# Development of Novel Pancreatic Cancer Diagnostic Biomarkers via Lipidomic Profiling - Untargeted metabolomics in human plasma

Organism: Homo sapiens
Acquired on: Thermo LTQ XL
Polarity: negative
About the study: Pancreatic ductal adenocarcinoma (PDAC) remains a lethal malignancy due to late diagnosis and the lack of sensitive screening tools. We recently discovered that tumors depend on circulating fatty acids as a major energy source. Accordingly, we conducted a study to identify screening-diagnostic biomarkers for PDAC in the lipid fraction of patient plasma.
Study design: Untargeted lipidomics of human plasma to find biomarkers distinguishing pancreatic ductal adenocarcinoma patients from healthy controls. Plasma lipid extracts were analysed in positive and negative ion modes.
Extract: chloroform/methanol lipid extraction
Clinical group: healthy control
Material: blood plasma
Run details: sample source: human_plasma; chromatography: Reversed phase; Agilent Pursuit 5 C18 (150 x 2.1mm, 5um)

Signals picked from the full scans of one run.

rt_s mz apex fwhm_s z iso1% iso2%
229 349.240 4.9e4 3 - - -
230 588.327 5.4e5 5 1 32 -
230 524.275 3.4e5 5 1 27 -
230 526.312 6.9e4 4 - - -
232 500.275 4.2e5 5 1 29 -
233 564.328 1.7e6 5 1 30 5
233 554.299 5.8e4 5 - - -
233 632.315 6.1e4 4 - - -
234 476.276 5.4e5 4 1 24 -
236 346.176 6.0e4 4 - - -
236 552.328 3.7e4 4 - - -
237 608.315 8.2e4 8 - - -
238 379.232 6.8e4 4 - - -
238 614.343 3.5e4 3 - - -
239 526.291 3.8e4 3 - - -
239 248.959 9.0e4 7 - - -
239 157.011 3.8e4 7 - - -
241 590.343 1.7e5 4 1 34 -
242 566.343 1.4e5 4 1 30 -
243 502.291 4.2e4 4 - - -
243 271.227 3.5e4 2 - - -
244 154.974 5.9e4 10 - - -
245 540.328 4.0e6 7 1 28 5
245 102.976 8.4e4 4 - - -
245 480.307 7.0e4 7 - - -
246 452.276 5.3e5 5 1 22 -
246 128.975 4.8e4 3 - - -
246 115.166 3.2e4 2 - - -
247 530.299 1.0e5 14 - - -
247 532.296 3.2e4 11 - - -
249 339.231 7.8e5 4 1 24 -
249 218.971 4.4e4 24 - - -
249 172.966 3.0e4 5 - - -
250 566.343 1.6e6 5 1 30 5
250 297.242 6.7e4 4 - - -
251 556.315 6.2e4 5 - - -
251 478.292 4.0e5 4 1 26 -
252 301.216 5.7e4 3 - - -
252 634.331 7.7e4 6 - - -
253 271.227 3.9e5 5 1 16 -
254 339.214 8.9e4 4 - - -
255 157.011 4.5e4 9 - - -
255 277.216 3.9e4 3 - - -
257 524.333 1.4e5 6 1 28 -
257 436.281 1.0e5 4 - - -
257 466.342 2.3e4 3 - - -
260 554.344 1.4e5 5 1 25 -
260 297.242 3.4e4 4 - - -
260 465.339 7.7e4 8 - - -
260 238.931 3.8e4 8 - - -
262 112.985 1.2e6 12 - - -
262 248.959 3.8e5 10 - - -
262 180.972 2.7e5 17 - - -
262 316.946 2.1e5 5 - - -
262 384.934 7.7e4 4 - - -
262 102.957 7.3e4 15 - - -
262 253.216 6.1e4 3 - - -
262 187.006 4.7e4 4 - - -
262 174.955 3.9e4 6 - - -
262 154.974 3.8e4 7 - - -
262 479.354 1.3e5 6 - - -
262 526.349 8.6e4 5 - - -
264 327.232 5.3e5 5 1 24 -
264 395.218 1.1e5 5 - - -
264 735.577 5.2e4 7 - - -
264 745.606 1.0e5 9 1 53 -
265 636.346 4.1e4 3 - - -
266 480.307 6.2e4 3 - - -
266 670.579 3.8e4 3 - - -
269 659.547 6.4e4 6 - - -
269 465.302 1.6e6 5 1 30 5
269 303.232 2.2e5 5 - - -
270 359.290 1.3e5 2 - - -
270 493.370 1.1e5 4 - - -
270 669.576 1.1e5 10 - - -
270 396.216 8.1e4 3 - - -
271 279.232 4.1e5 4 1 17 -
271 389.207 1.6e5 4 - - -
271 299.258 1.0e5 2 - - -
272 363.208 3.0e5 4 - - -
272 453.205 1.2e5 2 - - -
272 568.359 1.0e6 7 1 30 6
272 480.307 7.4e5 4 1 23 -
273 558.330 4.6e4 5 - - -
274 172.966 2.8e4 3 - - -
275 218.971 2.9e4 3 - - -
277 794.506 2.6e4 3 - - -
279 507.385 3.2e4 7 - - -
279 313.237 2.8e4 3 - - -
279 479.318 2.5e4 4 - - -
281 102.957 7.1e4 7 - - -
281 157.011 4.5e4 7 - - -
282 238.931 4.4e4 6 - - -
283 299.258 1.5e5 5 - - -
284 464.312 1.9e5 4 - - -
284 327.289 6.9e4 6 - - -
285 112.985 1.5e6 14 - - -
285 248.959 5.7e5 15 - - -
285 180.972 4.3e5 14 - - -
285 316.947 3.3e5 15 - - -
285 441.393 1.6e5 4 - - -
285 384.934 1.4e5 14 - - -
285 255.232 9.9e4 4 - - -
285 365.207 9.8e4 4 - - -
285 580.337 9.0e4 3 - - -
285 452.921 4.9e4 7 - - -
285 174.956 4.3e4 7 - - -
285 293.175 3.9e4 7 - - -
285 339.208 6.4e4 3 - - -
285 521.401 5.4e4 7 - - -
289 473.347 6.5e5 5 1 28 -
289 541.333 7.9e4 3 - - -
291 281.247 3.9e5 5 1 19 -
291 331.263 7.0e4 3 - - -
291 365.224 6.3e4 4 - - -
291 327.253 5.8e4 3 - - -
291 139.007 3.8e4 10 - - -
291 391.222 7.6e4 6 - - -
291 349.235 4.3e4 5 - - -
293 344.279 1.2e5 5 - - -
293 397.367 1.1e5 4 - - -
293 334.250 1.1e5 4 - - -
293 393.276 7.7e4 9 - - -
295 102.957 8.3e4 8 - - -
295 452.921 3.2e4 3 - - -
295 404.300 5.5e4 3 - - -
295 238.931 5.3e4 5 - - -
295 157.011 5.1e4 3 - - -
295 306.918 3.9e4 3 - - -
299 807.498 5.4e4 5 - - -
299 377.292 1.8e5 5 - - -
299 387.321 1.3e5 5 - - -
299 379.290 5.1e4 4 - - -
300 346.175 1.5e6 5 1 18 -
300 564.341 9.0e5 6 1 35 6
300 299.232 1.1e5 5 - - -
302 857.513 1.8e5 6 1 51 -
303 470.325 4.2e4 2 - - -
303 833.514 1.1e5 7 1 48 -
305 409.309 4.7e4 4 - - -
305 883.529 4.4e4 6 - - -
306 411.382 4.0e4 3 - - -
308 238.931 3.5e4 11 - - -
310 859.531 2.4e4 7 - - -
311 384.933 5.7e4 13 - - -
311 129.975 3.5e4 11 - - -
311 452.921 2.5e4 7 - - -
311 157.011 5.6e4 10 - - -
311 430.352 4.5e4 4 - - -
311 154.974 3.2e4 12 - - -
311 306.918 3.0e4 9 - - -
314 170.944 1.8e4 6 - - -
315 491.338 7.3e4 3 1 38 -
318 411.382 6.2e4 3 - - -
319 835.529 1.5e5 7 1 44 -
320 367.239 6.2e5 4 1 18 -
320 283.263 2.8e5 4 - - -
320 393.238 2.1e5 5 - - -
321 370.277 2.4e5 5 - - -
321 372.302 1.3e5 4 - - -
321 187.006 8.2e4 16 - - -
321 443.221 7.4e4 3 - - -
322 139.007 7.7e4 14 - - -
322 465.302 7.6e4 6 - - -
322 282.969 7.4e4 7 - - -
322 457.236 6.7e4 3 - - -
322 885.544 8.0e5 6 1 56 16
325 192.972 5.0e4 6 - - -
325 861.545 1.3e5 9 1 40 -
325 293.174 7.7e4 16 - - -
327 172.966 4.0e4 8 - - -
327 218.971 5.0e4 7 - - -
330 157.011 5.6e4 32 - - -
331 327.263 2.2e5 3 1 20 -
334 717.515 2.1e4 3 - - -
335 498.356 3.2e4 5 - - -
335 115.172 2.0e4 9 - - -
337 888.564 2.2e4 12 - - -
345 293.174 2.3e4 4 - - -
345 187.006 2.0e4 18 - - -
348 561.376 1.6e4 4 - - -
349 863.561 2.5e4 10 - - -
352 174.955 1.3e4 5 - - -
354 112.985 1.0e6 31 1 2 -
354 248.959 3.4e5 27 1 4 -
354 180.972 2.4e5 28 - - -
354 316.946 1.9e5 25 - - -
354 384.933 6.8e4 23 - - -
354 102.957 6.6e4 12 - - -
354 238.931 4.2e4 23 - - -
354 129.975 3.2e4 30 - - -
354 306.917 3.1e4 12 - - -
354 452.920 2.6e4 21 - - -
354 104.954 2.4e4 7 - - -
354 170.944 2.0e4 10 - - -
356 729.611 3.8e4 7 1 44 -
358 709.642 1.6e4 4 - - -
361 787.517 2.6e4 6 1 47 -
362 719.530 1.8e5 6 1 39 9
365 653.580 3.0e4 7 - - -
368 813.533 2.3e4 9 1 44 -
369 745.546 1.8e5 8 1 42 11
369 735.517 9.1e3 3 - - -
374 157.011 4.3e4 7 - - -
374 162.982 2.5e4 89 - - -
374 218.971 2.5e4 23 - - -
374 102.957 2.3e4 10 - - -
374 554.476 1.7e4 3 - - -
374 172.966 1.7e4 41 - - -
374 250.143 1.6e4 17 - - -
374 128.974 1.4e4 10 - - -
374 118.992 1.4e4 47 - - -
374 113.989 1.3e4 15 - - -
374 139.006 1.3e4 9 - - -
375 248.959 1.8e5 17 - - -
375 316.946 8.1e4 15 - - -
375 384.933 2.1e4 10 - - -
375 798.525 1.1e4 3 - - -
379 906.611 1.3e4 4 - - -
379 760.555 1.2e4 3 - - -
382 733.545 6.7e4 8 1 42 -
383 774.524 1.7e4 9 - - -
383 801.533 1.0e4 3 - - -
388 800.539 2.5e4 5 - - -
388 744.559 1.8e4 4 - - -
390 850.556 1.1e4 9 - - -
392 110.984 4.4e4 12 - - -
392 128.974 2.3e4 12 - - -
392 824.539 8.0e4 9 1 53 -
394 154.974 7.8e4 14 - - -
394 250.143 1.1e4 15 - - -
399 800.540 3.4e4 6 1 42 -
399 826.555 2.2e4 5 - - -
400 815.548 9.9e3 7 - - -
402 747.561 2.1e5 9 1 43 11
410 850.556 5.4e4 8 1 53 14
412 762.503 1.8e4 7 - - -
412 513.348 1.5e4 5 - - -
413 773.578 1.1e4 6 - - -
413 539.348 1.1e4 4 - - -
414 776.540 2.5e4 6 1 48 -
417 582.508 1.3e4 7 - - -
418 128.975 4.8e4 25 - - -
419 102.975 5.7e4 24 - - -
420 826.556 7.8e4 10 1 49 12
420 738.504 7.7e3 5 - - -
423 852.572 9.6e3 11 - - -
430 802.555 9.7e4 13 1 45 12
435 746.509 1.0e4 7 - - -
437 180.973 1.6e4 9 - - -
437 218.971 1.4e4 9 - - -
437 172.966 1.2e4 9 - - -
437 139.007 7.0e3 25 - - -
440 810.561 1.6e4 6 - - -
440 852.571 1.4e4 6 - - -
444 469.322 7.4e4 12 1 28 -
444 828.571 4.4e4 20 1 54 -
445 722.508 3.0e5 5 1 45 10
445 140.994 1.2e5 12 - - -
445 764.519 2.6e4 4 - - -
445 772.524 2.5e4 5 - - -
449 748.524 2.4e5 8 1 51 13
450 112.985 1.9e6 8 1 3 -
451 180.972 6.7e4 8 - - -
452 495.321 9.1e4 12 1 34 -
452 698.508 6.7e4 5 - - -
452 581.523 3.8e4 5 - - -
452 157.011 3.1e4 6 - - -
452 248.959 2.7e4 4 - - -
453 110.984 4.9e4 52 - - -
453 128.974 4.8e4 9 - - -
454 218.971 2.3e4 6 - - -
454 192.972 2.2e4 4 - - -
454 172.966 2.1e4 6 - - -
455 812.576 2.4e4 5 - - -
456 829.574 1.4e4 4 - - -
457 162.982 1.7e4 201 - - -
459 775.592 5.5e4 7 1 46 -
459 838.592 9.5e3 5 - - -
461 854.586 8.0e3 4 - - -
462 778.556 2.0e4 7 1 43 -
463 878.587 1.6e4 7 1 50 -
467 102.975 4.4e4 19 - - -
469 804.572 9.7e4 13 1 47 12
478 767.538 6.4e3 5 - - -
480 854.588 6.0e4 11 1 49 15
481 766.536 1.5e4 9 - - -
486 880.603 4.7e3 5 - - -
491 830.586 9.0e4 17 1 47 13
493 742.535 5.6e3 8 - - -
496 774.540 1.2e4 8 - - -
501 180.972 6.5e4 9 - - -
501 248.959 6.4e4 8 - - -
501 316.946 1.9e4 7 - - -
502 158.978 2.8e4 43 - - -
502 788.576 1.1e4 6 - - -
503 157.011 1.2e4 10 - - -
505 139.007 9.2e3 51 - - -
505 818.588 1.0e4 5 - - -
506 750.540 5.5e4 10 1 48 -
510 102.975 9.8e3 6 - - -
513 856.602 5.7e4 14 1 53 -
516 218.971 2.1e4 71 - - -
516 858.610 9.0e3 8 - - -
516 172.966 1.6e4 53 - - -
517 250.143 9.9e3 15 - - -
517 790.592 8.7e3 6 - - -
521 112.985 5.3e5 27 1 2 -
521 157.011 1.7e4 25 - - -
521 102.957 1.4e4 10 - - -
521 609.554 1.1e4 4 - - -
522 248.959 1.2e5 12 - - -
522 316.946 4.7e4 10 - - -
522 384.933 1.4e4 7 - - -
522 174.955 1.1e4 12 - - -
523 726.540 2.2e4 9 - - -
524 180.972 9.8e4 15 - - -
525 840.607 1.1e4 6 - - -
532 803.624 6.0e4 11 1 46 -
532 118.992 1.3e4 83 - - -
536 829.639 2.7e4 24 1 50 -
537 882.618 9.5e3 5 - - -
538 139.007 9.2e3 28 - - -
544 832.602 6.5e4 17 1 51 14
545 102.975 9.7e3 6 - - -
550 855.655 4.6e4 16 1 55 -
550 250.143 8.8e3 25 - - -
556 638.569 1.0e4 5 - - -
568 249.963 9.6e3 13 - - -
570 157.011 2.0e4 62 - - -
570 306.917 1.3e4 10 - - -
570 858.618 1.3e4 9 - - -
570 452.921 1.3e4 13 - - -
570 139.006 1.1e4 13 - - -
573 690.600 1.4e4 8 - - -
578 817.639 2.3e4 11 1 53 -
580 844.660 9.3e3 4 - - -
587 452.921 1.4e4 14 - - -
587 306.918 1.1e4 13 - - -
587 249.962 1.0e4 13 - - -
594 843.655 2.8e4 27 1 48 -
607 102.957 3.3e4 39 - - -
607 129.975 1.9e4 39 - - -
607 104.954 1.3e4 12 - - -
608 112.985 7.7e5 63 1 2 -
608 238.931 2.3e4 41 - - -
608 170.944 1.3e4 15 - - -
609 248.959 2.6e5 59 1 4 -
609 180.972 2.0e5 61 - - -
610 316.946 1.3e5 58 - - -
610 384.933 5.1e4 24 - - -
610 174.955 2.2e4 57 - - -
610 452.921 1.7e4 20 - - -
610 306.918 1.5e4 17 - - -
620 110.984 5.5e4 17 - - -
625 857.670 8.0e4 31 1 56 -
626 831.654 4.6e4 18 1 53 -
626 102.975 1.1e4 8 - - -
630 859.676 1.2e4 15 - - -
631 118.992 1.1e4 22 - - -
631 139.007 9.8e3 17 - - -
644 172.966 1.1e4 31 - - -
655 666.600 3.2e4 11 1 46 -
655 692.615 3.4e4 13 1 49 -
666 170.944 1.2e4 14 - - -
667 452.921 2.3e4 28 - - -
668 306.918 1.9e4 26 - - -
668 249.963 1.3e4 17 - - -
670 242.943 1.5e4 26 - - -
675 692.616 2.1e4 12 - - -
684 845.670 4.4e4 16 1 57 -
691 218.971 2.2e4 23 - - -
691 162.982 1.9e4 21 - - -
701 248.959 4.4e5 56 1 5 -
701 316.947 2.2e5 53 - - -
701 102.957 6.4e4 43 - - -
701 238.931 5.3e4 45 - - -
701 174.956 5.0e4 55 - - -
701 129.975 4.7e4 14 - - -
701 157.011 4.1e4 6 - - -
701 306.918 3.4e4 48 - - -
701 242.943 2.3e4 52 - - -
701 170.944 2.2e4 45 - - -
701 104.954 2.1e4 8 - - -
714 680.616 2.6e4 13 - - -
731 384.933 9.1e4 51 - - -
731 452.921 3.4e4 45 - - -
731 110.984 1.4e4 20 - - -
733 374.905 1.3e4 8 - - -
745 172.966 1.3e4 15 - - -
749 162.982 1.4e4 21 - - -
750 218.971 1.7e4 23 - - -
750 927.674 1.1e4 8 - - -
751 859.686 5.9e4 19 1 57 -
751 110.984 2.9e4 27 - - -
751 118.992 9.5e3 5 - - -
775 170.944 1.7e4 13 - - -
779 249.963 1.8e4 30 - - -
785 694.631 1.0e5 15 1 41 -
785 684.603 1.8e4 5 - - -
